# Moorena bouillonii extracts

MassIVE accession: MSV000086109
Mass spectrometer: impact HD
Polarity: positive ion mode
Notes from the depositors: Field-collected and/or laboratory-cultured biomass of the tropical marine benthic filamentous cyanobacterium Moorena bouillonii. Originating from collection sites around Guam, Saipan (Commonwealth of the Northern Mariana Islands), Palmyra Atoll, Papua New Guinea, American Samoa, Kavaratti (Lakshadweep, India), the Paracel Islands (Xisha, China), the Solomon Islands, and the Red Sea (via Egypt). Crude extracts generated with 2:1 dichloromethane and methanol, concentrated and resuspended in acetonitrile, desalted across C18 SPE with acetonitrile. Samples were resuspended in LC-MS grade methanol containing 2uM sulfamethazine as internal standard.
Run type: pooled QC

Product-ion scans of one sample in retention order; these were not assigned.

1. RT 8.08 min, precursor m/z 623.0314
351.9486  0.102
393.9644  0.146
415.9648  0.099
455.9826  0.158
475.9888  0.196
477.9845  0.289
540.0033  0.909
541.0069  0.114
558.0152  0.277
623.0309  1.000

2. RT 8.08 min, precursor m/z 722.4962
495.2619  0.084
496.2649  0.027
551.3250  0.106
552.3301  0.042
607.3912  0.094
608.3938  0.043
663.4553  0.044
664.4567  0.025
685.4365  1.000
686.4398  0.300

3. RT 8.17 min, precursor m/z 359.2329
132.9618  0.044
303.1071  0.048
359.2320  1.000

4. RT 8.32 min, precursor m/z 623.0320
393.9649  0.206
394.3423  0.108
413.9717  0.128
415.9651  0.123
455.9831  0.213
475.9892  0.178
477.9863  0.325
540.0040  0.965
558.0161  0.246
623.0316  1.000

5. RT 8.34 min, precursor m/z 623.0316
331.9476  0.142
393.9642  0.177
394.3407  0.167
415.9681  0.164
455.9819  0.237
475.9917  0.270
477.9853  0.408
540.0037  0.966
558.0134  0.278
623.0320  1.000

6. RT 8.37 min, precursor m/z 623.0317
393.9622  0.209
394.3407  0.249
413.9711  0.120
415.9645  0.112
455.9822  0.176
475.9887  0.164
477.9861  0.303
540.0042  0.892
558.0164  0.293
623.0308  1.000

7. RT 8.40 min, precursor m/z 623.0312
393.9646  0.192
394.3406  0.212
413.9683  0.152
415.9651  0.129
455.9823  0.153
475.9896  0.188
477.9847  0.370
540.0052  0.881
558.0145  0.353
623.0312  1.000

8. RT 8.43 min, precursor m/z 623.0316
282.2086  0.146
393.9637  0.159
394.3398  0.492
395.3428  0.194
455.9824  0.147
475.9897  0.146
477.9858  0.306
540.0035  1.000
558.0157  0.263
623.0320  0.999

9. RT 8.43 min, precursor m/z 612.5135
203.1245  0.042
219.1575  1.000
220.1616  0.191
394.3406  0.520
395.3437  0.178
609.3405  0.022

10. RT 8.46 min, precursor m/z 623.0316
282.2108  0.195
393.9657  0.148
394.3399  0.585
395.3450  0.227
455.9839  0.200
475.9934  0.204
477.9856  0.296
540.0030  0.907
558.0135  0.319
623.0320  1.000

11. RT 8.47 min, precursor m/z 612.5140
203.1243  0.026
219.1577  1.000
220.1612  0.162
237.0936  0.022
394.3402  0.595
395.3433  0.171
396.3470  0.020
609.3420  0.024
610.3405  0.021

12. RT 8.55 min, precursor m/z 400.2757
197.0632  0.056
255.1100  0.049
268.1066  0.063
398.3317  0.042
400.2765  1.000

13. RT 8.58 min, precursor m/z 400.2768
399.2032  0.035
399.2991  0.199
400.2764  1.000

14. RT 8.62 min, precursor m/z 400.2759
123.0152  0.045
193.0640  0.051
197.0616  0.072
209.0633  0.044
267.1085  0.044
400.2750  1.000

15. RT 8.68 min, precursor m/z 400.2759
137.0321  0.046
267.1068  0.061
400.2755  1.000

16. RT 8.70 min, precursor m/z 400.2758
123.0142  0.054
124.9921  0.042
183.0377  0.043
197.0636  0.044
341.2021  0.037
400.2766  1.000

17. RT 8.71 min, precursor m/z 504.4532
123.0148  0.046
308.2265  0.095
309.2309  0.047
322.2409  0.059
336.2605  0.128
337.2632  0.080
376.2955  0.036
446.3721  0.035
501.3733  0.051
504.4537  1.000

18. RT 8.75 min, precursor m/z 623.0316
331.9438  0.093
393.9637  0.139
413.9710  0.104
415.9692  0.078
455.9833  0.154
475.9891  0.177
477.9849  0.330
540.0051  0.732
558.0159  0.198
623.0324  1.000

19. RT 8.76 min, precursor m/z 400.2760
132.9621  0.040
163.0523  0.050
209.0622  0.035
400.2740  1.000

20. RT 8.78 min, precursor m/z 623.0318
331.9449  0.093
393.9631  0.246
413.9704  0.138
415.9660  0.194
455.9807  0.149
475.9905  0.183
477.9850  0.286
540.0046  1.000
558.0135  0.360
623.0317  0.977

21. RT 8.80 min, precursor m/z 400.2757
123.0149  0.052
251.0726  0.038
255.1063  0.049
267.1091  0.059
400.2740  1.000

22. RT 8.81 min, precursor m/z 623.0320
351.9528  0.085
393.9649  0.164
413.9707  0.138
415.9629  0.096
455.9843  0.146
475.9920  0.208
477.9841  0.387
540.0052  0.769
558.0124  0.266
623.0334  1.000

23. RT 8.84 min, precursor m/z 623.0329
393.9645  0.208
413.9707  0.102
415.9668  0.135
455.9806  0.146
475.9907  0.236
477.9857  0.336
540.0056  0.949
541.0080  0.117
558.0139  0.276
623.0321  1.000

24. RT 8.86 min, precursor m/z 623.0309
393.9634  0.178
413.9735  0.108
415.9659  0.106
455.9841  0.150
475.9880  0.217
477.9864  0.322
540.0026  1.000
541.0068  0.128
558.0156  0.306
623.0315  0.992

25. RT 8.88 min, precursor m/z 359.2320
90.9465  0.074
357.1856  0.045
359.2325  1.000

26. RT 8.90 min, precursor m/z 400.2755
197.0581  0.043
209.0631  0.056
400.2757  1.000

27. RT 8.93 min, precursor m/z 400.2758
123.0139  0.061
197.0599  0.050
209.0631  0.046
239.0762  0.042
293.1618  0.045
364.3060  0.051
400.2752  1.000

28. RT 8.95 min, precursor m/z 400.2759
181.0647  0.034
237.0901  0.035
287.1187  0.037
400.2752  1.000

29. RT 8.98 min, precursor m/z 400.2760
121.0363  0.035
179.0458  0.035
267.1061  0.056
364.3107  0.034
400.2763  1.000

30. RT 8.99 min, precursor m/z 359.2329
268.2895  0.063
359.2324  1.000
